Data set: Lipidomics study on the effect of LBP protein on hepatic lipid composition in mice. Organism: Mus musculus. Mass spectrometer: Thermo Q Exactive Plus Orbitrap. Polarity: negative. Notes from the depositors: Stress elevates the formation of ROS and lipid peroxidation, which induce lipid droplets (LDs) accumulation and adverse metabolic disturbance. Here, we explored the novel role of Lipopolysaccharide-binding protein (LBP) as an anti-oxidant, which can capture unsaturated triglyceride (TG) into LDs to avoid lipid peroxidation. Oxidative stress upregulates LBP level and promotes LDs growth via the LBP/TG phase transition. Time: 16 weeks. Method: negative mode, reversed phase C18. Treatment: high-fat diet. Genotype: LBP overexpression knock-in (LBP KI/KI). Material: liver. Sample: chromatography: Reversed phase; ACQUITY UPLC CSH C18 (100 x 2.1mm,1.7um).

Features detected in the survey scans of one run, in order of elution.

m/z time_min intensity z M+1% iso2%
384.859 8.89 7.0e4 - - -
372.899 8.89 7.0e4 - - -
1190.421 8.89 6.5e4 - - -
970.489 8.89 6.4e4 - - -
439.886 8.89 6.4e4 - - -
506.332 8.89 6.0e4 - - -
1196.441 8.89 5.6e4 - - -
208.637 8.89 5.5e4 - - -
436.874 8.89 5.2e4 - - -
270.214 8.89 5.1e4 - - -
356.919 8.89 4.9e4 - - -
219.086 8.89 4.6e4 - - -
204.939 8.89 4.5e4 - - -
520.907 8.92 1.8e5 - - -
582.877 8.92 1.2e5 - - -
247.808 8.92 1.2e5 - - -
211.881 8.92 1.0e5 - - -
530.863 8.92 1.0e5 - - -
588.894 8.92 8.9e4 - - -
374.904 8.92 8.0e4 - - -
598.850 8.92 7.0e4 - - -
238.930 8.92 6.6e4 - - -
442.891 8.92 6.5e4 - - -
329.231 8.92 5.3e4 - - -
214.998 8.94 1.2e5 - - -
233.153 8.96 1.9e5 - - -
216.005 9.01 2.5e5 - - -
230.027 9.01 1.8e5 - - -
362.873 9.03 2.5e5 - - -
307.034 9.03 2.1e5 - - -
232.930 9.05 2.1e5 - - -
229.143 9.05 1.6e5 - - -
213.143 9.12 1.7e5 - - -
387.112 9.12 1.5e5 - - -
851.558 9.15 1.5e5 - - -
390.868 9.15 1.4e5 - - -
894.478 9.17 2.7e5 - - -
930.535 9.17 2.0e5 - - -
202.631 9.19 2.2e5 - - -
202.882 9.19 9.9e4 - - -
